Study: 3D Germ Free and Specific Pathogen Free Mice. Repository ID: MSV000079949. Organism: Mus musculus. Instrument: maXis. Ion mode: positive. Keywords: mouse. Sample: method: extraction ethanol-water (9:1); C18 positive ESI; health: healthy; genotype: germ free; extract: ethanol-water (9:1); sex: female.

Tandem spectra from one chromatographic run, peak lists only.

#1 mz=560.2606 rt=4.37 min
strong (>30%): 560.2626
medium (5-30%): 295.2557 188.1122 384.1873 321.0833 241.0311 317.1736 261.1353 198.0493 310.1712 165.1105 526.2103 84.0879 213.7542 506.5569 196.1238 156.0808 306.1652 429.2751 441.7072 467.1598 171.1179

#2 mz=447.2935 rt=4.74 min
strong (>30%): 447.2889
medium (5-30%): 361.3011 300.1188 344.9816 131.0882 93.0505 319.6670 149.0204 294.9960 172.9585 204.1064 96.0889 382.4669 413.2171 403.9715 188.0712 283.1206 118.0395 191.9400 201.0622 184.9899 310.9102

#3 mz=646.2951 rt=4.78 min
strong (>30%): 554.2421 555.2419
medium (5-30%): 572.2491 557.2435 86.1044 122.0791 462.2598 380.1099 553.8774 392.2112 536.2351 556.2439 261.1635 371.1143 110.0796 115.0416 84.0858 561.2497 157.0827 467.5323 571.3272 614.2202

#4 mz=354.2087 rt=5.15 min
strong (>30%): 233.1922 217.1595
medium (5-30%): 234.1969 103.9354 139.8346 129.0710 177.1326 209.2622 235.1945 169.1065 187.0807 220.0575 134.1122 193.0078 219.1803
weak (<5%): 146.1136 307.1092 104.0631 135.1246 175.1172 195.0956 232.9592

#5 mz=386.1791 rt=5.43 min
strong (>30%): 233.1915 217.1612
medium (5-30%): 234.1919 250.9667 130.9654 290.1678 187.9268 252.9419 344.1404 239.0446 369.0579 210.1022 244.0555 117.0762 310.9243 196.1794 345.2291 233.2228 214.2310 303.1777 317.1380 281.0641

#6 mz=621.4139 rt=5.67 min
strong (>30%): 621.4178
medium (5-30%): 136.0153 205.1956 132.8717 241.0126 95.0940 471.3022 342.9247 376.6773 335.0450 436.7953 98.9863 143.0945 552.8830 166.1747 267.2027 373.1823 134.1119 190.9747 164.9369 237.1491 374.8546

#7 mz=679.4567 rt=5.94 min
strong (>30%): 679.4585
medium (5-30%): 113.0700 623.9012 443.9830 544.5852 156.9687 661.3129 287.1723 497.2318 149.0157 120.0892 123.0654 337.1041 580.0764 372.9175 568.1357 466.9150 221.1790 470.3318 258.0927 486.7381 565.2018

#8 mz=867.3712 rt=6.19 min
strong (>30%): 453.1668 454.1698
medium (5-30%): 455.1669 456.1686 437.1916
weak (<5%): 450.2548 103.0879 279.2678 627.0239 119.9652 211.1064 607.1195 515.9017 437.2322 527.1964 452.6961 218.9029 827.0244 352.8913 98.0159 291.8571 281.9183

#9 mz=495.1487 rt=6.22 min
strong (>30%): 437.1937
medium (5-30%): 438.1952 119.0914 125.0023 204.9877 277.3274 185.0170 297.0892 278.9884 253.0683 181.1494 279.9288 284.7049 249.0588 184.0746 439.1873 476.3343 161.0238 224.1272 440.9846 453.1522 220.1012

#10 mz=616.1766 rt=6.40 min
strong (>30%): 616.1740 557.1624
medium (5-30%): 558.1720 614.1793 86.1068 462.2419 308.0019 489.1194 484.2186 98.9945 185.1258 474.2838 596.9949 393.1786 417.0095 247.9160 286.1466 345.1527 326.9129 522.2443 529.9623 306.2114

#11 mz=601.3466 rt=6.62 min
strong (>30%): 323.1593
medium (5-30%): 324.1603 483.2515 323.2184 255.2171 369.0163 129.1069 133.0896 323.2844 176.1522 164.9268 362.2051 380.2198 125.1069 357.1439 385.2029 160.1173 301.1720 325.1654 542.3279 336.2945 126.9142

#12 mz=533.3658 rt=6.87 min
strong (>30%): 533.3660
medium (5-30%): 184.0885 470.3112 264.9821 191.0493 269.1956 105.0773 374.8324 115.0294 400.1501 267.1578 327.1858 461.2633 245.0385 158.9451 321.2122 361.2076 417.0538 332.3007 362.9286 499.3272 360.2562

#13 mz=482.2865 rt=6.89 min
strong (>30%): 310.2737 155.0134 264.2684
medium (5-30%): 265.2730 311.2768 184.0773 125.0090 88.0469 104.1135 328.2811 250.2569 266.2846 98.9964 85.1098 226.0090 97.1118 280.3016 267.3133 182.0361 251.2535 173.0240 181.0346

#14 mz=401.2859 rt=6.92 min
strong (>30%): 401.2838
medium (5-30%): 363.2194 296.2929 213.9373 151.0779 177.9850 244.8823 253.1506 344.8414 325.1674 302.1472 149.0180 240.2386 270.9132 353.1223 345.1996 164.9394 124.0928 240.1431 340.2940 399.2748 399.3106

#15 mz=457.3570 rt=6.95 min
strong (>30%): 417.3161
medium (5-30%): 177.0292 433.2845 418.3215 399.2991 451.2969 365.0381 146.0318 284.3478 136.9608
weak (<5%): 247.0407 172.9880 420.3763 327.0183 309.0015 438.3840 336.2015 290.9960 164.0478 315.6894 398.7949 98.1230

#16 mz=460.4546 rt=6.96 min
strong (>30%): 417.3957 177.0633
medium (5-30%): 418.3989 399.3778 337.3954 211.0517 417.4527 121.0182 460.4480 173.0179 136.9902 146.0548 229.0674 291.0401 213.0482 434.3615 338.3981 309.0603 137.1524 418.4622 202.1865 193.0285

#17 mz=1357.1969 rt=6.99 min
strong (>30%): 480.4350 481.4378
medium (5-30%): 482.4501 480.5021 483.4527
weak (<5%): 502.4292 480.2167 336.1505 917.8009 466.1065 279.3141 423.6910 918.8135 314.9049 981.8396 354.3975 396.2503 480.5617 398.3505 429.8802 960.8716 482.5299

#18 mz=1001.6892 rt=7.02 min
strong (>30%): 480.3408 522.3546 481.3457 523.3557 1001.6863 104.1137
medium (5-30%): 502.3274 522.4054 520.2894 503.3392 443.2430 480.0853 518.2984 482.3586 644.5551 52.8991 105.1157 106.1145 143.1085 184.0798 438.7412 504.3429

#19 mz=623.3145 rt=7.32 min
strong (>30%): 623.3110 444.2556 283.0181
medium (5-30%): 341.3042 461.2615 184.0797 443.2483 357.0579 342.3068 526.2733 265.0051 176.9931 180.1046 145.0339 415.2679 381.2838 375.9517 203.0491 267.0074 298.9969 261.8935 317.1872

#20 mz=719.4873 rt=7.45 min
strong (>30%): 719.4837
medium (5-30%): 133.1123 606.0948 698.0682 541.3375 168.0401 247.2081 266.1215 475.3193 706.5179 657.0301 496.3760 717.8812 477.2281 527.2819 446.3521 481.1357 460.9715 554.5804 216.0998 329.2050 441.3225

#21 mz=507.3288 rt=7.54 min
strong (>30%): 507.3289
medium (5-30%): 505.3326 155.0770 345.2483 293.3057 433.2264 97.0697 153.8936 184.0696 140.0744 276.2037 330.9214 149.0280 104.1117 189.1336 232.9865 363.1595 157.0785 371.1659 401.2602 262.1840 319.2379

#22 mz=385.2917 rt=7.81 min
strong (>30%): 385.2925
medium (5-30%): 324.3257 325.3269
weak (<5%): 95.0913 200.1472 108.0501 165.0951 326.3285 148.9331 319.1804 133.1261 267.7228 121.1085 383.2994 230.1004 382.1133 284.2557 253.8564 255.7666 310.3147 383.2410 251.1273

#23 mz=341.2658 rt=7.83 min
strong (>30%): 341.2640
medium (5-30%): 122.1189 282.0713 283.2619 157.1030 298.2414 91.0311 109.1063 299.1725 198.0743 105.0118 216.9950 296.2947 240.2722 229.1514 72.9161 146.1084 128.0689 199.0911 201.1636 281.2973 106.0961

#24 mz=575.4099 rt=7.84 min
strong (>30%): 575.4057
medium (5-30%): 441.1389 389.1708 288.9331 286.9329 369.3213 341.2560 345.1809 175.9515 366.1307 249.0838 297.2401 204.9934 248.8078 298.2311 164.9214 235.1268 283.1105 573.3425 123.0410 267.7194 354.2361

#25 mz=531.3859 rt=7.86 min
strong (>30%): 531.3846
medium (5-30%): 143.0212 472.2653 143.0399 291.0970 239.7460 301.0669 323.2528 329.2236 383.2025 362.1635 297.2677 89.0135 280.1487 475.2378 341.2079 345.2331 473.2999 274.1096 494.1649 220.1427 345.2848

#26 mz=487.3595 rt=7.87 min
strong (>30%): 487.3605
medium (5-30%): 212.1183 413.2095 192.0339 186.9500 227.1791 151.1513 270.1516 371.1501 197.0799 373.2325 485.4366 259.0517 289.0214 176.9974 294.1877 195.0675 226.9574 356.2224 377.1792 388.9675 445.2658

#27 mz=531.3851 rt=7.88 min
strong (>30%): 531.3855
medium (5-30%): 365.1847 213.1328 215.1777 126.0357 139.0387 89.0153 371.1539 143.0207 117.0010 242.2796 394.0225 415.2080 157.1281 231.0181 454.9952 232.0889 298.1731 529.4760 247.0679 237.1125 471.2722

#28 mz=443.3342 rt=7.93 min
strong (>30%): 443.3343
medium (5-30%): 197.1250 365.1817 164.1443 441.2489 135.0115 142.9546 181.1253 329.2231 295.1642 380.1158 151.0808 111.0524 376.3350 229.1041 363.3492 95.0943
weak (<5%): 289.1064 367.2359 339.2177 199.0974 359.3665

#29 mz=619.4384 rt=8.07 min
strong (>30%): 619.4417
medium (5-30%): 219.1036 415.2379 330.1668 509.3278 164.9361 285.1425 80.9575 464.0178 253.0506 342.8820 416.9450 616.1840 151.1543 363.0619 617.0409 381.2335 135.0856 291.2334 379.2372 321.2556 409.1560

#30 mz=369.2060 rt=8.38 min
strong (>30%): 324.3270
medium (5-30%): 111.0899 325.3290 281.3145 209.1959 112.0305 137.1398 184.1719 331.2141 208.2367 123.1250 242.9268 322.1424 173.0765 295.1928 95.0941 349.3340 367.2353 183.1886 180.1691 149.1347 324.3690

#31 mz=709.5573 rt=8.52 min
strong (>30%): 379.2823 353.2646
medium (5-30%): 354.2697 380.2858 351.2556 355.2695 293.1555 261.2640 276.8181
weak (<5%): 376.3011 668.6537 211.1958 380.2334 333.1268 133.0987 363.2614 301.0841 213.1299 248.8552 413.1246 472.1530 332.2902

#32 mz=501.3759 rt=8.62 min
strong (>30%): 501.3757
medium (5-30%): 482.3729 169.0577 127.0356 195.1015 211.1021 475.3651 362.2101 117.9666 443.3398 248.1635 308.2011 460.1590 137.0704 426.2303 339.1999 142.9524 162.0174 169.0965 265.1121 348.1991 199.0977

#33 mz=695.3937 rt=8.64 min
strong (>30%): 695.3920 337.1660 340.1648 343.2238
medium (5-30%): 325.2152 693.4445 339.1646 335.2225 313.3029 358.1581 337.2711 242.0545 334.2753 359.1595 243.1567 173.9330 227.0359 336.2636 381.2487 239.0534 241.0605 243.0513

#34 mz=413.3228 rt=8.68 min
strong (>30%): 413.3210
medium (5-30%): 153.0598 109.1086 100.0452
weak (<5%): 284.1804 154.0685 135.0943 172.0615 113.0066 249.2599 327.1098 334.1326 274.1951 319.3050 179.0448 231.0665 80.9572 123.0853 167.0729 91.0616 102.0625 209.0865

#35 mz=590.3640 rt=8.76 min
strong (>30%): 590.3643 280.1563
medium (5-30%): 530.3399 335.2343 121.1076 99.0575 114.0974 310.3078 205.0847 223.0987 587.7475 238.1205 279.1147 399.2869 129.0594 334.2705 434.2897 442.3300 234.1404 479.4286 173.8853 588.4658

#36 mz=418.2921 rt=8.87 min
strong (>30%): 418.2917 306.1668
medium (5-30%): 149.0642 93.0812 163.1243 223.1522 195.0730 169.0518 184.9008 169.0854 351.2683 307.1693 321.1387 116.0761 402.1598 123.0830 185.0711 225.1432 270.1547 305.1435 194.9370 183.0297

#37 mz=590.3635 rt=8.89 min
strong (>30%): 590.3606
medium (5-30%): 280.1514 530.3462 189.1319 218.1500 354.2216 262.1433 235.1297 532.3514 158.0961 416.2569 260.1313 588.3404 418.2212 470.3211 216.1411 249.2154 344.7672 419.2339 263.1432 283.1103 111.0477

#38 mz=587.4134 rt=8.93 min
strong (>30%): 587.4098 421.2511
medium (5-30%): 530.3345 280.1528 422.2563 216.1466 278.1329 285.1107 418.2256 311.2957 207.1505 235.1267 321.1684 69.8782 215.1832 360.1342 416.2043 109.1084 269.1327 135.0802 188.1774 337.2204

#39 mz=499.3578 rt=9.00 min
strong (>30%): 499.3579
medium (5-30%): 335.2216 336.2218 151.1271 197.0801 392.4768 190.1244 496.1692 244.1492 275.0948 263.8442 179.1115 188.1071 256.1328 337.2688 186.0516 285.2726 54.9334 135.1245 167.0705 164.1162 226.1199

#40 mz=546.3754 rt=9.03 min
strong (>30%): 546.3725 434.2531
medium (5-30%): 258.1510 435.2516 322.1239 543.4960 221.0875 238.1054 290.1039 357.2023 544.3278 460.3495 464.4573 111.0920 351.2202 543.3693 366.1770 308.1408 544.3823 445.3036 543.3338 367.2010

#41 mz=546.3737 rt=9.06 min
strong (>30%): 546.3734 434.2551
medium (5-30%): 378.2263 544.2902 322.1200 489.3274 435.2552 176.0781 276.1645 91.0634 376.3185 304.1719 217.1298 320.1129 413.2536 455.2536 544.3734 179.0748 225.0775 361.1803 387.2206 543.4120

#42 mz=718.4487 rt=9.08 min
strong (>30%): 718.4467
medium (5-30%): 658.4273 377.3058 377.3108 487.2897 558.3552 716.4331 546.3116 684.8904 163.0023 175.1034 655.4282 349.8536 423.2416 660.4279 375.2816 414.2560 715.5220 234.0733 205.1299 449.2504 715.4329

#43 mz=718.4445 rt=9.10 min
strong (>30%): 718.4396 715.4423 658.4268
medium (5-30%): 716.4578 544.2820 537.3892 334.1677 184.0616 289.1623 117.0974 155.0416 162.0592 377.2435 151.1508 255.2384 309.1733 373.8190 564.1891 145.1103 659.4148 176.1436 562.8443

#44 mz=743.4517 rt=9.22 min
strong (>30%): 383.2219
medium (5-30%): 384.2236 385.2192 386.2204 129.0999 305.2474 353.2043 265.0816 743.4465 388.2185 741.6157 384.2973 451.2625 464.1096 603.3965 177.1214 741.3937 377.2652 156.9510 247.0082 406.3240 739.3600

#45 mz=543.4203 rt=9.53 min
strong (>30%): 543.4233 185.0829 371.2653 156.0680
medium (5-30%): 482.3780 434.2477 167.0739 139.0803 370.2622 183.0689 121.0737 87.0536 155.0677 323.1601 258.1338 368.9096 259.1735 311.3027 348.2241 157.0691 207.8268 240.1249

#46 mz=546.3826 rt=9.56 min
strong (>30%): 546.3793
medium (5-30%): 185.0843 183.0698 544.3594 167.0746 432.2278 434.2546 225.0729 139.0820 93.0833 543.4221 544.4418 325.0844 544.4979 491.3252 266.1523 255.1698 468.9884 531.5782 186.0878 414.2410 153.8097

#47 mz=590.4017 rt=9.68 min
strong (>30%): 590.4021 478.2744
medium (5-30%): 478.3112 479.2757 391.2819 587.5652 309.2052 310.3040 181.0829 177.0981 194.1305 288.2719 445.7194 588.3750 313.2179 207.1196 481.2809 184.8903 311.2979 401.3238 534.3662 555.2234

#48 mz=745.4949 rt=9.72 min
strong (>30%): 745.5032 686.4730 664.4963
medium (5-30%): 685.4767 742.5431 663.4926 483.3848 413.3026 117.1000 545.3931 124.0952 232.1314 391.2684 186.1193 133.0920 302.2789 256.1294 419.3378 684.2677 660.3936 258.1216 399.1641

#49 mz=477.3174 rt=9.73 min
strong (>30%): 477.3186
medium (5-30%): 365.1963 366.1944 475.3825 475.3232 475.3687 417.2979 433.3503 251.0483 151.0952 365.1090 176.0494 154.0608 151.1661 367.2011 461.1902 327.1675 253.0719 359.1738 421.2497 243.2084 181.1310

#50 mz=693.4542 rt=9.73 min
strong (>30%): 693.4538
medium (5-30%): 505.3495 691.4548 87.0517 690.4112 227.1284 691.4373 211.0977 416.2318 691.5308 121.1152 506.3586 527.4155 497.3032 572.3849 229.2783 437.2193 647.9071 492.3491 249.1051 362.0729 460.8061

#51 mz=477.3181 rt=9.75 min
strong (>30%): 477.3187 153.0585 365.1902
medium (5-30%): 366.2006 253.0704 183.1442 181.1603 209.1067 153.0119 259.1381 357.2812 125.0048 243.1933 251.0498 307.1130 365.1013 97.0720 109.1127 348.0014 475.4632 208.1047 305.1700

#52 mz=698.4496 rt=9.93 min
strong (>30%): 698.4488 200.1222
medium (5-30%): 414.2734 696.4664 413.2650 307.2248 176.7965 261.1878 156.0983 306.0438 214.1381 87.0564 253.0813 203.1287 305.1577 418.2557 127.1472 229.1426 625.5313 142.9020 527.2099 258.1631

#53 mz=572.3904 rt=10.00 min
strong (>30%): 572.3896 461.2939 512.3682
medium (5-30%): 460.2664 266.1410 400.2464 248.1284 202.1247 331.2353 359.2221 177.0933 462.2956 248.0880 193.1186 194.1284 378.2328 348.1406 267.1429 337.2371 249.1358 89.0640 197.9289

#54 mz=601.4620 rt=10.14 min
strong (>30%): 601.4605
medium (5-30%): 258.1398 585.7476 186.0915 155.1134 157.1276 304.2128
weak (<5%): 421.2537 137.1393 552.8301 486.3771 87.0532 379.0063 517.4722 162.9969 599.4468 342.2284 141.1014 419.3526 282.0841 594.7310 248.1243

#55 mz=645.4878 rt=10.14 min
strong (>30%): 645.4904
medium (5-30%): 182.8921 204.1117 83.0955 216.9214 403.1999 343.1299 291.2212 475.1105 588.3821 265.1653 377.2745 517.4586 534.3892 555.4225 131.0015 353.2560 372.1606 205.1097 347.1960 395.2287 464.2330

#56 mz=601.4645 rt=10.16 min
strong (>30%): 601.4642
medium (5-30%): 137.0721 389.3475 263.2563 318.0946 140.0859 261.0645 118.9548 124.0552 419.0158 213.0195 253.0873 184.8872 246.1063 295.1190 346.1198 380.1806 443.9534 265.1266 495.2830 568.8606 353.0513

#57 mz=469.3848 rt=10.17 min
strong (>30%): 469.3825
medium (5-30%): 338.7665 467.3745 313.1786 350.8697 95.0920 326.1646 309.8316 165.0951 281.0141 284.2356 218.0887 184.8845 411.0017 467.4218 153.0879 285.9809 177.1612 453.1692 387.2910 426.8032 458.2699

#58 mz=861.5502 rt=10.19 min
strong (>30%): 415.1751 471.2370 527.2968 581.2383 563.2256 472.2400 416.1788 528.3011 619.2866 637.2965
medium (5-30%): 861.5560 675.3541 731.4156 473.2386 564.2297 582.2364 583.2333 583.3671 787.4808 732.4127 620.2923 529.2975

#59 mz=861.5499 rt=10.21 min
strong (>30%): 527.2974 415.1727 471.2372 528.2995 581.2349 472.2368
medium (5-30%): 675.3481 582.2407 637.3006 563.2267 416.1775 619.2863 731.4138 564.2305 583.3594 676.3532 693.3560 149.0628 861.5519 620.2995 732.4218 638.2949

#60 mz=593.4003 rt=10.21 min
strong (>30%): 593.3972 591.3865
medium (5-30%): 213.0781 311.3082 479.2535 310.3093 481.2715 239.0982 419.2426 195.0714 139.0792 229.0701 327.3328 309.3259 193.0514 310.3445 369.1553 312.2963 482.2789 194.1218 229.1034 167.0745
